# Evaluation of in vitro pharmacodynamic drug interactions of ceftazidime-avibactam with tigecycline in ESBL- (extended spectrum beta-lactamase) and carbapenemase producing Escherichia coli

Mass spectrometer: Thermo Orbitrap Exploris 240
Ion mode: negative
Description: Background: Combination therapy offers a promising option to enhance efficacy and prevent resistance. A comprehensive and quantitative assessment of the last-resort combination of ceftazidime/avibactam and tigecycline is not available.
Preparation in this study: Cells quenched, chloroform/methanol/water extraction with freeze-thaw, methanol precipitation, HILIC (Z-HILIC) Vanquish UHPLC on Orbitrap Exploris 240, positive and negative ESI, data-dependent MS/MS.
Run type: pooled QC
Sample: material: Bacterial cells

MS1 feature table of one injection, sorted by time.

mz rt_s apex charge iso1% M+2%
159.0679 15 1.8e5 - - -
173.0835 15 1.0e5 - - -
225.0897 15 9.1e4 - - -
212.0944 15 9.0e4 - - -
189.0784 15 8.1e4 - - -
85.0296 16 2.3e5 - - -
61.0182 16 2.1e6 - - -
119.0171 16 3.3e5 - - -
171.8321 16 1.6e5 - - -
194.9060 18 1.9e6 - - -
167.8369 18 4.3e5 - - -
65.0146 18 1.3e6 - - -
109.0408 18 6.7e5 - - -
107.0364 18 6.0e5 - - -
91.0303 18 5.2e5 - - -
132.0569 18 4.0e5 - - -
107.0445 18 3.4e5 - - -
120.0569 18 2.5e5 - - -
130.0412 18 2.5e5 - - -
118.0412 18 2.2e5 - - -
133.0522 18 2.2e5 - - -
121.0522 18 1.7e5 - - -
105.0460 18 1.6e5 - - -
131.0365 18 1.6e5 - - -
148.0518 18 1.6e5 - - -
110.0361 18 1.4e5 - - -
123.0566 18 1.4e5 - - -
65.9986 18 1.3e5 - - -
136.0518 18 1.3e5 - - -
147.0678 18 1.3e5 - - -
134.0362 18 1.2e5 - - -
122.0361 18 1.2e5 - - -
138.0675 18 1.1e5 - - -
144.0569 18 1.1e5 - - -
150.0675 18 1.0e5 - - -
107.0252 18 9.4e4 - - -
96.0568 18 9.2e4 - - -
116.0256 18 8.6e4 - - -
161.0835 18 8.3e4 - - -
141.0171 19 7.1e5 - - -
85.0296 20 2.4e5 - - -
61.0181 23 2.0e6 - - -
132.0569 24 4.6e5 - - -
107.0445 24 4.1e5 - - -
120.0568 24 2.9e5 - - -
163.0627 24 2.7e5 - - -
186.0787 24 2.3e5 1 9 -
147.0678 24 2.1e5 - - -
121.0521 24 2.0e5 - - -
150.0675 24 1.4e5 - - -
177.0784 24 1.1e5 - - -
81.0459 24 9.6e4 - - -
60.0173 24 9.5e4 - - -
108.0568 24 8.4e4 - - -
61.0182 25 2.0e6 - - -
61.0181 27 2.0e6 - - -
65.0146 28 2.1e6 - - -
83.0251 28 1.7e6 1 3 -
91.0302 28 7.9e5 - - -
109.0408 28 7.9e5 - - -
107.0364 28 7.1e5 - - -
145.0521 28 5.6e5 - - -
124.0518 28 4.0e5 - - -
92.0255 28 3.8e5 - - -
130.0412 28 3.6e5 - - -
133.0521 28 3.3e5 - - -
118.0412 28 3.1e5 - - -
131.0365 28 3.1e5 - - -
157.0522 28 2.8e5 - - -
159.0679 28 2.3e5 - - -
82.0299 28 2.2e5 - - -
67.0302 28 2.2e5 - - -
123.0565 28 2.1e5 - - -
65.9986 28 2.1e5 - - -
148.0518 28 2.1e5 - - -
105.0459 28 2.1e5 - - -
97.0408 28 1.7e5 - - -
134.0361 28 1.7e5 - - -
66.0098 28 1.6e5 - - -
110.0361 28 1.6e5 - - -
136.0518 28 1.5e5 - - -
116.0255 28 1.5e5 - - -
90.0098 28 1.5e5 - - -
138.0674 28 1.4e5 - - -
134.0725 28 1.4e5 - - -
122.0361 28 1.2e5 - - -
104.0256 28 1.2e5 - - -
144.0569 28 1.2e5 - - -
95.0252 28 1.2e5 - - -
146.0725 28 1.0e5 - - -
79.0302 28 9.5e4 - - -
96.0568 28 9.4e4 - - -
108.0204 28 8.6e4 - - -
141.0171 29 6.6e5 - - -
167.8369 29 4.3e5 - - -
60.0180 30 1.0e5 - - -
85.0296 30 2.3e5 - - -
61.0182 31 2.0e6 - - -
61.0181 32 1.9e6 - - -
169.8339 33 4.4e5 - - -
171.0679 33 2.7e5 - - -
225.0895 33 9.9e4 - - -
183.0678 33 8.5e4 - - -
189.0784 33 7.6e4 - - -
172.0631 34 1.1e5 - - -
65.0146 34 1.9e6 1 3 -
109.0408 34 4.7e5 - - -
91.0303 34 3.9e5 - - -
107.0364 34 3.7e5 - - -
145.0522 34 2.6e5 - - -
132.0569 34 2.3e5 - - -
92.0255 34 2.2e5 - - -
130.0412 34 1.9e5 - - -
67.0302 34 1.8e5 - - -
120.0568 34 1.7e5 - - -
131.0365 34 1.6e5 - - -
133.0521 34 1.5e5 - - -
118.0412 34 1.5e5 - - -
163.0628 34 1.5e5 - - -
90.0099 34 1.4e5 - - -
66.0098 34 1.3e5 - - -
121.0521 34 1.1e5 - - -
123.0565 34 1.0e5 - - -
97.0408 34 9.8e4 - - -
147.0678 34 9.2e4 - - -
148.0519 34 9.1e4 - - -
122.0361 34 8.9e4 - - -
65.9986 34 8.7e4 - - -
150.0675 34 7.4e4 - - -
141.0171 35 7.6e5 - - -
134.0362 35 9.7e4 - - -
194.9060 36 2.0e6 - - -
156.9911 36 1.8e5 - - -
198.0787 36 1.4e5 - - -
213.0896 36 1.0e5 - - -
212.0944 36 8.5e4 - - -
210.0787 36 7.7e4 - - -
83.0252 39 9.1e5 - - -
145.0522 39 3.0e5 - - -
132.0569 39 2.6e5 - - -
107.0445 39 2.3e5 - - -
92.0255 39 2.3e5 - - -
118.0412 39 1.9e5 - - -
157.0522 39 1.9e5 - - -
133.0521 39 1.7e5 - - -
159.0679 39 1.6e5 - - -
130.0413 39 1.6e5 - - -
147.0678 39 1.3e5 - - -
148.0518 39 1.1e5 - - -
136.0518 39 1.0e5 - - -
134.0362 39 8.5e4 - - -
160.9357 39 8.3e4 - - -
155.0019 40 8.4e5 - - -
683.5399 40 1.6e5 - - -
489.2778 41 1.2e6 - - -
595.5420 41 1.1e6 1 36 11
101.0609 41 7.9e5 - - -
567.5108 41 6.8e5 1 38 30
697.5560 41 5.9e5 1 57 -
539.4794 41 3.8e5 - - -
609.5213 41 2.4e5 - - -
651.5199 41 1.7e5 - - -
569.4728 41 1.5e5 - - -
661.4389 41 8.8e4 - - -
491.4836 41 9.5e5 1 41 -
366.3384 41 6.6e5 - - -
166.0406 41 5.5e5 - - -
167.8369 41 5.4e5 - - -
533.5304 41 4.2e5 1 48 -
443.3746 41 3.4e5 - - -
471.4424 41 2.8e5 - - -
85.0296 41 2.7e5 - - -
511.4482 41 2.7e5 - - -
575.5770 41 2.6e5 - - -
471.3120 41 2.5e5 - - -
625.5046 41 2.5e5 - - -
513.4889 41 2.4e5 - - -
848.5338 41 2.2e5 - - -
508.5179 41 2.2e5 - - -
701.5295 41 2.2e5 - - -
351.2333 41 2.1e5 - - -
352.3228 41 2.1e5 - - -
313.2863 41 1.8e5 - - -
385.3693 41 1.8e5 - - -
338.3069 41 1.7e5 - - -
477.4680 41 1.7e5 - - -
479.4833 41 1.3e5 - - -
639.5688 41 1.3e5 - - -
727.5653 41 1.3e5 - - -
549.5251 41 1.3e5 - - -
653.5353 41 1.2e5 - - -
597.5831 41 1.1e5 - - -
425.3067 42 2.2e6 1 33 -
451.4525 42 1.8e6 1 32 -
493.4993 42 1.3e6 1 29 -
449.4368 42 1.2e6 1 36 -
396.2186 42 8.3e5 1 26 -
310.2754 42 7.6e5 1 21 -
535.5462 42 7.4e5 1 46 -
453.3955 42 6.5e5 1 33 -
443.2477 42 5.6e5 - - -
428.3750 42 4.9e5 - - -
577.5929 42 4.7e5 1 37 -
393.3745 42 4.5e5 - - -
167.0379 42 4.4e5 - - -
549.5617 42 4.0e5 1 43 -
379.3588 42 3.8e5 - - -
435.4211 42 2.8e5 - - -
386.3280 42 2.7e5 - - -
412.3803 42 2.6e5 - - -
426.3596 42 2.6e5 - - -
296.2596 42 2.5e5 - - -
429.3954 42 2.4e5 - - -
507.4786 42 2.4e5 - - -
463.4523 42 2.3e5 - - -
401.3640 42 2.1e5 - - -
527.4686 42 2.0e5 - - -
429.3594 42 2.0e5 - - -
761.4963 42 1.7e5 - - -
384.3490 42 1.6e5 - - -
543.4644 42 1.5e5 - - -
483.4169 42 1.5e5 - - -
250.1450 43 2.1e6 1 16 -
381.3745 43 2.0e6 - - -
157.1236 43 1.6e6 - - -
423.4214 43 1.2e6 - - -
233.1912 43 1.0e6 - - -
314.0779 43 1.0e6 - - -
417.3228 43 9.4e5 - - -
367.2320 43 8.8e5 - - -
353.3428 43 8.0e5 - - -
91.0221 43 7.4e5 - - -
381.2477 43 5.5e5 - - -
481.3326 43 5.4e5 - - -
406.2354 43 5.1e5 - - -
320.1618 43 4.0e5 - - -
415.3072 43 3.9e5 - - -
408.2065 43 3.5e5 - - -
107.0365 43 3.3e5 - - -
465.4318 43 3.2e5 - - -
714.5783 43 3.1e5 - - -
527.3374 43 2.8e5 1 47 -
350.2455 43 2.6e5 - - -
442.3904 43 2.5e5 - - -
301.2749 43 2.3e5 - - -
641.0905 43 2.2e5 - - -
445.3904 43 2.2e5 - - -
457.3539 43 2.1e5 - - -
619.6399 43 2.1e5 - - -
399.3485 43 2.1e5 - - -
387.3125 43 2.0e5 - - -
167.0715 43 1.8e5 - - -
385.3329 43 1.6e5 - - -
445.3539 43 1.5e5 - - -
220.1469 43 1.3e5 - - -
324.2911 43 1.3e5 - - -
420.2510 43 1.8e6 1 19 -
353.2161 43 1.5e6 1 23 -
419.2304 43 1.2e6 - - -
455.3171 43 1.2e6 1 30 -
465.4680 43 8.9e5 1 42 -
389.2916 43 8.2e5 - - -
381.3381 43 6.4e5 - - -
372.3125 43 5.3e5 - - -
412.3439 43 5.0e5 - - -
507.5146 43 5.0e5 - - -
489.3239 43 4.4e5 - - -
401.3280 43 4.4e5 - - -
338.3149 43 4.0e5 - - -
668.4307 43 3.9e5 - - -
490.2811 43 3.9e5 - - -
341.1795 43 3.7e5 - - -
222.1582 43 3.2e5 - - -
417.3592 43 2.0e5 - - -
381.2324 44 1.8e6 1 17 -
321.2107 44 1.5e6 1 17 -
658.5165 44 1.3e6 1 41 -
700.4360 44 1.2e6 - - -
297.0473 44 1.2e6 - - -
714.4518 44 1.1e6 1 46 -
402.2325 44 8.8e5 - - -
382.3778 44 8.4e5 - - -
403.2354 44 6.9e5 - - -
425.2584 44 6.6e5 - - -
298.1659 44 5.7e5 - - -
322.1661 44 5.6e5 - - -
423.3850 44 5.4e5 - - -
395.3898 44 4.4e5 - - -
430.2639 44 4.2e5 - - -
337.2754 44 4.2e5 - - -
365.2372 44 3.7e5 - - -
437.4369 44 3.5e5 - - -
428.3386 44 3.5e5 - - -
387.2759 44 3.4e5 - - -
529.3172 44 3.2e5 - - -
357.3017 44 3.0e5 - - -
347.2267 44 3.0e5 - - -
246.1502 44 2.9e5 - - -
431.3017 44 2.8e5 - - -
370.2969 44 2.5e5 - - -
383.3539 44 2.4e5 - - -
353.2010 44 2.1e6 1 17 -
379.2528 44 1.6e6 - - -
224.0281 44 1.4e6 - - -
167.1443 44 9.1e5 - - -
315.0757 44 9.1e5 - - -
640.4000 44 8.2e5 1 50 -
317.1397 44 8.0e5 - - -
351.3272 44 7.6e5 - - -
686.4206 44 6.9e5 1 52 -
349.2424 44 6.5e5 - - -
377.2372 44 5.8e5 - - -
254.1400 44 5.8e5 - - -
342.1997 44 5.5e5 - - -
225.1498 44 5.5e5 - - -
656.5002 44 5.4e5 - - -
299.0265 44 5.3e5 - - -
63.8083 44 4.8e5 - - -
149.0097 44 4.1e5 - - -
359.2810 44 4.1e5 - - -
417.2510 44 3.8e5 - - -
299.0811 44 3.8e5 - - -
396.3489 44 3.6e5 - - -
469.2840 44 3.3e5 - - -
680.4674 44 3.2e5 - - -
373.2602 44 2.8e5 - - -
435.3152 44 2.7e5 - - -
299.0443 44 2.4e5 - - -
354.3464 44 2.3e5 - - -
193.0872 45 2.2e6 1 12 -
351.2214 45 1.4e6 - - -
337.3115 45 1.4e6 - - -
309.2801 45 1.3e6 1 23 -
410.2221 45 1.2e6 1 35 38
397.2273 45 1.1e6 - - -
134.8948 45 7.8e5 - - -
567.5360 45 7.7e5 - - -
301.1660 45 7.0e5 - - -
191.1080 45 5.6e5 - - -
373.0457 45 5.3e5 - - -
247.1705 45 4.8e5 - - -
437.2408 45 4.5e5 - - -
303.2332 45 4.0e5 - - -
417.2116 45 3.9e5 - - -
565.5201 45 3.9e5 - - -
314.1612 45 3.7e5 - - -
235.1341 45 3.4e5 - - -
333.2650 45 2.9e5 - - -
672.4045 45 2.8e5 - - -
375.2758 45 2.5e5 - - -
630.4851 46 2.0e6 1 41 -
539.5049 46 1.4e6 1 51 -
666.4527 46 6.1e5 - - -
355.3224 46 5.9e5 - - -
701.4394 46 5.7e5 - - -
317.2699 46 5.5e5 - - -
70.8167 46 5.2e5 - - -
461.2944 46 5.0e5 - - -
183.0105 46 4.0e5 - - -
595.5671 46 3.9e5 - - -
413.3279 46 2.8e5 - - -
81.2969 46 2.0e5 - - -
341.1962 46 2.1e6 - - -
339.2909 46 1.3e6 - - -
511.4735 46 1.2e6 1 49 -
249.1498 46 1.0e6 - - -
403.2498 46 8.6e5 - - -
353.3067 46 8.2e5 - - -
337.1846 46 6.2e5 - - -
171.1029 46 6.1e5 - - -
568.5391 46 5.3e5 - - -
323.2593 46 3.3e5 - - -
70.8163 46 3.3e5 - - -
359.2082 46 3.2e5 - - -
70.3128 46 2.8e5 - - -
333.2288 46 2.3e5 - - -
298.2470 47 1.1e6 - - -
323.1689 47 1.0e6 - - -
509.4577 47 8.1e5 - - -
537.4890 47 8.0e5 1 42 -
301.2175 47 7.9e5 - - -
361.1877 47 5.5e5 - - -
722.4949 47 5.4e5 - - -
628.4693 47 4.9e5 - - -
375.2409 47 3.2e5 - - -
325.2012 47 2.9e5 - - -
325.2387 47 2.7e5 - - -
280.2365 48 1.1e6 - - -
169.0873 48 9.1e5 - - -
325.2751 48 5.0e5 - - -
321.1742 48 5.0e5 - - -
283.1106 48 4.7e5 - - -
299.2021 48 4.1e5 - - -
79.9560 48 3.4e5 - - -
357.1926 48 3.2e5 - - -
759.5174 48 2.1e6 1 35 -
705.4709 48 1.0e6 1 35 -
295.2280 48 9.2e5 - - -
283.2281 48 8.1e5 - - -
251.2019 48 7.2e5 - - -
